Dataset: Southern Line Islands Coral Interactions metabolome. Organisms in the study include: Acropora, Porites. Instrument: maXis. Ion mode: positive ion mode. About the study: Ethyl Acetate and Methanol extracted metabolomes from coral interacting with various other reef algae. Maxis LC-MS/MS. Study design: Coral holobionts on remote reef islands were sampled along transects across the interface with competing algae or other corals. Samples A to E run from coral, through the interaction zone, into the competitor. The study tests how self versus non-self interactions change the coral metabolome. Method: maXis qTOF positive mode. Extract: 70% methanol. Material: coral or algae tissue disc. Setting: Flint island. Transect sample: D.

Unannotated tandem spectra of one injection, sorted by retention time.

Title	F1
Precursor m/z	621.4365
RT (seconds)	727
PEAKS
    [619.533, 453]
    [619.421, 359]
    [619.361, 388]
    [561.363, 316]
    [520.571, 395]
    [519.298, 331]
    [423.166, 359]
    [410.336, 316]
    [351.271, 359]
    [348.215, 403]
    [335.141, 359]
    [287.129, 345]
    [280.990, 338]
    [279.148, 367]
    [277.190, 388]
    [263.139, 474]
    [245.128, 525]
    [227.988, 323]
    [226.949, 848]
    [216.921, 999]
    [197.112, 316]
    [109.106, 352]
END

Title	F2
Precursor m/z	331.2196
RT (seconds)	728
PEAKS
    [329.187, 606]
    [329.079, 838]
    [315.184, 589]
    [304.850, 981]
    [304.211, 767]
    [257.134, 392]
    [245.109, 161]
    [240.275, 571]
    [238.135, 660]
    [223.092, 785]
    [219.120, 981]
    [211.211, 285]
    [202.159, 910]
    [198.121, 624]
    [191.066, 321]
    [183.147, 999]
    [182.840, 374]
    [181.076, 535]
    [92.060, 856]
END

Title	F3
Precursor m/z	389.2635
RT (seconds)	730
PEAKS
    [387.229, 999]
    [366.869, 436]
    [343.197, 308]
    [333.238, 315]
    [331.248, 295]
    [320.254, 262]
    [287.160, 288]
    [277.190, 255]
    [275.159, 268]
    [261.114, 282]
    [259.133, 295]
    [259.095, 375]
    [254.111, 315]
    [242.105, 308]
    [241.851, 295]
    [221.111, 302]
    [183.997, 315]
    [183.838, 288]
    [165.054, 322]
    [137.021, 262]
    [127.072, 268]
    [121.969, 262]
END

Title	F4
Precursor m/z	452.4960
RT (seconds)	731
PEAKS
    [436.488, 999]
    [392.942, 413]
    [383.401, 482]
    [361.275, 388]
    [350.063, 396]
    [294.135, 422]
    [291.198, 379]
    [259.293, 413]
    [258.281, 396]
    [254.286, 603]
    [239.120, 370]
    [232.282, 508]
    [228.232, 947]
    [226.255, 663]
    [214.255, 594]
    [212.240, 491]
    [193.197, 413]
    [178.989, 439]
    [164.089, 388]
    [139.077, 388]
    [123.041, 448]
    [111.117, 370]
END

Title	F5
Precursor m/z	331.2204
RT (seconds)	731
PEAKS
    [329.196, 999]
    [276.157, 378]
    [273.142, 955]
    [269.297, 866]
    [265.140, 999]
    [255.128, 999]
    [240.260, 622]
    [237.215, 178]
    [235.126, 688]
    [221.851, 488]
    [213.102, 710]
    [199.885, 622]
    [184.121, 777]
    [164.988, 733]
    [155.039, 933]
    [149.124, 977]
END

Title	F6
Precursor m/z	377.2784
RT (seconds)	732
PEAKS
    [375.278, 208]
    [375.243, 999]
    [375.207, 323]
    [357.212, 219]
    [319.201, 229]
    [319.147, 213]
    [317.186, 260]
    [308.049, 208]
    [293.215, 255]
    [292.979, 219]
    [291.112, 193]
    [253.157, 234]
    [239.908, 213]
    [234.148, 203]
    [223.095, 255]
    [213.152, 224]
    [188.982, 239]
    [181.085, 208]
    [175.072, 213]
    [165.085, 208]
    [158.095, 187]
    [95.087, 234]
END

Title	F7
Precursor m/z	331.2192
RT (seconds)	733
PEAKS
    [329.215, 685]
    [329.089, 568]
    [328.804, 509]
    [316.694, 980]
    [303.204, 999]
    [293.015, 666]
    [273.101, 744]
    [263.117, 823]
    [260.148, 588]
    [246.184, 647]
    [201.141, 842]
    [194.151, 647]
    [181.063, 685]
    [175.140, 509]
    [159.099, 490]
    [129.982, 411]
    [129.024, 980]
    [123.076, 685]
END

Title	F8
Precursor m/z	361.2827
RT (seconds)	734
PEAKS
    [359.202, 253]
    [342.244, 285]
    [318.169, 311]
    [317.746, 260]
    [313.197, 246]
    [305.141, 285]
    [303.159, 266]
    [295.084, 272]
    [261.151, 266]
    [257.133, 272]
    [255.091, 240]
    [249.109, 253]
    [227.272, 240]
    [226.950, 545]
    [191.071, 253]
    [165.051, 227]
    [159.969, 285]
    [158.964, 999]
    [147.038, 285]
    [135.089, 266]
    [129.090, 292]
    [113.095, 253]
END

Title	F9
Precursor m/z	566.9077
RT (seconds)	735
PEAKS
    [565.365, 122]
    [564.384, 119]
    [563.363, 138]
    [532.374, 92]
    [529.462, 81]
    [520.568, 108]
    [511.556, 101]
    [506.153, 95]
    [466.518, 117]
    [452.488, 86]
    [285.297, 95]
    [284.291, 93]
    [282.312, 226]
    [240.274, 88]
    [227.951, 142]
    [226.950, 999]
    [214.253, 95]
    [175.113, 113]
    [172.110, 92]
    [158.963, 571]
    [122.100, 88]
    [113.131, 90]
END

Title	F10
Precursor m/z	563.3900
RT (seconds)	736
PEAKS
    [561.854, 135]
    [561.388, 157]
    [561.329, 251]
    [560.400, 117]
    [501.436, 130]
    [490.779, 106]
    [478.537, 115]
    [453.494, 112]
    [453.249, 108]
    [399.325, 112]
    [373.268, 115]
    [345.270, 106]
    [284.288, 137]
    [282.314, 185]
    [270.303, 135]
    [267.141, 121]
    [226.950, 999]
    [208.098, 104]
    [166.088, 106]
    [159.117, 110]
    [158.965, 419]
    [123.040, 106]
END

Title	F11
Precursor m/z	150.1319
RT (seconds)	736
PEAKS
    [150.131, 339]
    [136.093, 132]
    [135.161, 107]
    [135.103, 570]
    [134.093, 595]
    [133.077, 371]
    [122.137, 116]
    [122.082, 380]
    [121.084, 297]
    [120.081, 999]
    [118.052, 371]
    [108.072, 305]
    [105.046, 248]
    [45.928, 339]
END

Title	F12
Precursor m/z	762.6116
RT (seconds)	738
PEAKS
    [759.578, 744]
    [745.434, 347]
    [726.579, 347]
    [627.897, 347]
    [611.857, 446]
    [604.509, 305]
    [566.933, 411]
    [538.329, 312]
    [523.603, 411]
    [522.595, 772]
    [495.185, 312]
    [492.094, 333]
    [430.912, 340]
    [382.238, 333]
    [381.033, 361]
    [376.257, 319]
    [302.178, 326]
    [270.978, 468]
    [226.955, 999]
    [213.129, 404]
    [135.056, 382]
    [125.093, 333]
END

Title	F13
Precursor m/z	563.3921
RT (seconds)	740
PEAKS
    [561.450, 172]
    [561.327, 377]
    [560.447, 131]
    [524.339, 134]
    [510.564, 289]
    [499.199, 134]
    [497.386, 140]
    [422.012, 140]
    [391.242, 149]
    [361.259, 158]
    [345.246, 225]
    [343.193, 164]
    [289.068, 140]
    [282.318, 497]
    [268.178, 172]
    [264.265, 245]
    [227.021, 134]
    [226.952, 999]
    [205.064, 137]
    [158.964, 520]
    [137.107, 143]
    [127.155, 152]
END

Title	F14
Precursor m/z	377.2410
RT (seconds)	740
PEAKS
    [375.248, 999]
    [375.176, 403]
    [343.219, 350]
    [319.186, 683]
    [317.171, 500]
    [311.085, 342]
    [287.206, 316]
    [277.186, 526]
    [275.168, 456]
    [265.042, 377]
    [263.095, 429]
    [257.153, 377]
    [249.104, 324]
    [241.149, 359]
    [241.106, 298]
    [237.105, 316]
    [226.946, 333]
    [221.066, 342]
    [213.835, 316]
    [193.076, 368]
    [158.967, 307]
    [123.039, 377]
END

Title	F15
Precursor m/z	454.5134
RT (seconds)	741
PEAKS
    [452.484, 766]
    [397.736, 488]
    [352.102, 544]
    [338.152, 566]
    [315.145, 599]
    [313.204, 510]
    [282.312, 688]
    [277.199, 477]
    [261.023, 877]
    [256.264, 477]
    [254.287, 999]
    [226.251, 988]
    [198.227, 610]
    [193.080, 577]
    [175.145, 555]
    [170.156, 699]
    [163.070, 477]
    [123.042, 533]
    [122.067, 577]
    [121.099, 466]
    [109.095, 500]
    [97.066, 610]
END

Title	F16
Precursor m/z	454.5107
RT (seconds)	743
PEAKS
    [452.476, 999]
    [452.277, 449]
    [437.490, 509]
    [437.178, 480]
    [436.488, 729]
    [389.290, 439]
    [385.184, 490]
    [323.179, 480]
    [303.076, 439]
    [297.125, 439]
    [293.008, 669]
    [263.113, 490]
    [261.154, 550]
    [260.299, 490]
    [256.272, 459]
    [256.167, 449]
    [254.282, 579]
    [241.108, 470]
    [226.254, 490]
    [223.978, 480]
    [133.098, 439]
    [112.121, 459]
END

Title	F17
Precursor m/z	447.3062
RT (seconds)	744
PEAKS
    [445.355, 710]
    [445.326, 999]
    [445.302, 865]
    [445.286, 436]
    [445.274, 535]
    [415.281, 380]
    [345.273, 485]
    [329.235, 317]
    [305.172, 345]
    [247.196, 366]
    [235.120, 563]
    [234.112, 302]
    [209.074, 345]
    [205.154, 345]
    [195.064, 359]
    [191.109, 345]
    [187.108, 338]
    [173.014, 359]
    [158.962, 373]
    [155.070, 302]
    [137.060, 724]
    [107.087, 309]
END

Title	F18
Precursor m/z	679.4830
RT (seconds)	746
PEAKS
    [677.480, 936]
    [677.412, 645]
    [663.450, 999]
    [643.903, 531]
    [635.325, 448]
    [623.268, 458]
    [616.311, 458]
    [608.411, 593]
    [607.412, 697]
    [607.381, 624]
    [592.322, 458]
    [431.318, 468]
    [411.298, 572]
    [397.054, 541]
    [394.172, 437]
    [383.224, 541]
    [330.336, 500]
    [299.094, 427]
    [286.130, 531]
    [226.945, 541]
    [176.066, 468]
    [149.092, 458]
END

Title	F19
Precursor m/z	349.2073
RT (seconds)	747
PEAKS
    [347.261, 549]
    [347.231, 597]
    [347.201, 999]
    [347.186, 560]
    [347.178, 317]
    [331.141, 317]
    [330.210, 280]
    [291.149, 926]
    [291.122, 451]
    [290.192, 390]
    [289.179, 317]
    [288.111, 488]
    [287.200, 305]
    [277.180, 390]
    [235.129, 451]
    [226.126, 512]
    [221.119, 560]
    [204.085, 354]
    [203.015, 451]
    [183.827, 402]
    [137.098, 317]
    [109.062, 536]
END

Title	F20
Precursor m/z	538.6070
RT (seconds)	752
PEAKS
    [536.605, 391]
    [536.583, 800]
    [535.359, 497]
    [504.341, 298]
    [497.299, 275]
    [495.270, 304]
    [493.551, 385]
    [492.545, 555]
    [482.532, 917]
    [371.178, 298]
    [351.167, 275]
    [298.312, 292]
    [292.173, 280]
    [282.319, 999]
    [280.299, 426]
    [257.259, 275]
    [256.267, 409]
    [254.289, 520]
    [253.142, 444]
    [226.950, 280]
    [200.946, 450]
    [178.997, 263]
END

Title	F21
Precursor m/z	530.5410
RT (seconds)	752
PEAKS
    [528.534, 617]
    [528.451, 470]
    [513.391, 470]
    [472.380, 646]
    [467.317, 431]
    [443.341, 509]
    [433.394, 617]
    [390.158, 431]
    [381.230, 500]
    [375.254, 656]
    [345.173, 441]
    [329.214, 431]
    [318.165, 500]
    [315.164, 421]
    [271.022, 431]
    [226.959, 999]
    [158.968, 852]
    [150.130, 421]
    [123.040, 490]
    [122.923, 431]
    [122.096, 460]
    [120.991, 421]
END

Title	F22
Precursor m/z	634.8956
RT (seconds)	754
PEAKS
    [632.486, 103]
    [631.605, 75]
    [631.452, 116]
    [569.319, 62]
    [508.578, 62]
    [461.287, 61]
    [425.233, 75]
    [364.927, 72]
    [363.002, 64]
    [362.918, 85]
    [335.207, 74]
    [299.079, 61]
    [271.055, 62]
    [227.034, 72]
    [226.951, 999]
    [222.184, 65]
    [174.935, 61]
    [158.962, 157]
    [151.918, 61]
    [150.067, 71]
    [98.095, 61]
    [68.890, 75]
END

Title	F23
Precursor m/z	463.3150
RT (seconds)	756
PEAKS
    [461.361, 999]
    [461.280, 991]
    [445.349, 423]
    [395.199, 440]
    [392.253, 381]
    [373.353, 364]
    [351.220, 373]
    [338.164, 423]
    [337.165, 474]
    [329.145, 550]
    [321.247, 389]
    [320.188, 364]
    [312.317, 364]
    [309.120, 626]
    [307.073, 398]
    [241.268, 373]
    [235.135, 356]
    [216.203, 466]
    [215.134, 423]
    [205.078, 356]
    [114.062, 457]
    [107.044, 389]
END

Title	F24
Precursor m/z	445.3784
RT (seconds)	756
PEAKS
    [443.356, 307]
    [443.299, 999]
    [443.261, 371]
    [399.281, 295]
    [361.257, 301]
    [359.297, 307]
    [333.196, 365]
    [329.182, 295]
    [295.185, 288]
    [291.165, 288]
    [255.149, 288]
    [242.107, 301]
    [238.239, 288]
    [206.954, 314]
    [205.080, 506]
    [185.137, 295]
    [178.996, 288]
    [165.128, 327]
    [158.966, 628]
    [135.045, 307]
    [123.039, 346]
    [107.964, 480]
END

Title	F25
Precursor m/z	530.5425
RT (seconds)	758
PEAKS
    [528.542, 999]
    [528.398, 473]
    [527.392, 537]
    [516.427, 505]
    [514.384, 473]
    [513.329, 451]
    [496.341, 580]
    [473.328, 580]
    [471.441, 473]
    [471.300, 473]
    [459.430, 515]
    [447.234, 473]
    [419.278, 462]
    [388.222, 483]
    [369.187, 677]
    [329.257, 505]
    [277.173, 601]
    [233.120, 483]
    [227.091, 440]
    [207.068, 462]
    [158.963, 698]
    [121.100, 473]
END

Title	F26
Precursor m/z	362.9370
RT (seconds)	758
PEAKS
    [361.271, 999]
    [361.229, 384]
    [361.169, 137]
    [360.262, 137]
    [319.231, 92]
    [306.211, 94]
    [303.193, 96]
    [293.176, 116]
    [277.187, 98]
    [275.196, 96]
    [267.156, 109]
    [265.111, 102]
    [253.145, 126]
    [251.129, 135]
    [245.134, 96]
    [233.114, 100]
    [226.946, 212]
    [224.128, 92]
    [223.096, 175]
    [221.126, 116]
    [193.085, 161]
    [158.964, 510]
END

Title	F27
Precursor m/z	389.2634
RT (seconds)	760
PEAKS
    [387.231, 999]
    [371.233, 741]
    [350.818, 661]
    [347.230, 644]
    [333.214, 822]
    [333.171, 741]
    [331.223, 661]
    [331.188, 709]
    [326.153, 789]
    [323.183, 709]
    [287.161, 725]
    [275.111, 789]
    [262.120, 709]
    [253.115, 805]
    [223.108, 709]
    [221.856, 661]
    [190.054, 628]
    [189.027, 757]
    [187.830, 789]
    [163.072, 725]
    [147.047, 677]
    [123.040, 709]
END

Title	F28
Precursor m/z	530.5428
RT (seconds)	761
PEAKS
    [528.547, 999]
    [528.389, 521]
    [527.574, 361]
    [527.442, 663]
    [526.870, 420]
    [517.714, 378]
    [473.379, 378]
    [426.204, 369]
    [408.372, 411]
    [389.275, 369]
    [373.099, 462]
    [363.262, 378]
    [333.239, 378]
    [332.197, 369]
    [277.182, 369]
    [249.109, 436]
    [226.953, 487]
    [191.075, 378]
    [189.048, 403]
    [158.964, 554]
    [123.942, 369]
    [121.993, 352]
END

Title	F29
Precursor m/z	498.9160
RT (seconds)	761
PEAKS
    [497.375, 174]
    [497.346, 197]
    [497.294, 114]
    [496.840, 202]
    [496.547, 588]
    [496.343, 136]
    [495.570, 217]
    [416.428, 114]
    [282.311, 151]
    [269.304, 121]
    [258.287, 136]
    [255.290, 124]
    [255.202, 151]
    [254.289, 179]
    [226.953, 880]
    [196.116, 111]
    [191.139, 111]
    [167.071, 124]
    [158.965, 999]
    [157.062, 119]
    [123.126, 111]
    [90.980, 116]
END

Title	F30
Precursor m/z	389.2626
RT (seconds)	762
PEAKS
    [387.353, 506]
    [387.306, 567]
    [387.234, 999]
    [333.206, 555]
    [331.184, 789]
    [323.981, 580]
    [317.221, 543]
    [315.165, 506]
    [313.186, 518]
    [277.185, 691]
    [261.153, 530]
    [249.153, 530]
    [249.109, 654]
    [245.148, 506]
    [193.084, 827]
    [188.994, 506]
    [185.115, 605]
    [173.098, 518]
    [167.066, 567]
    [123.119, 493]
    [123.044, 617]
    [109.104, 555]
END
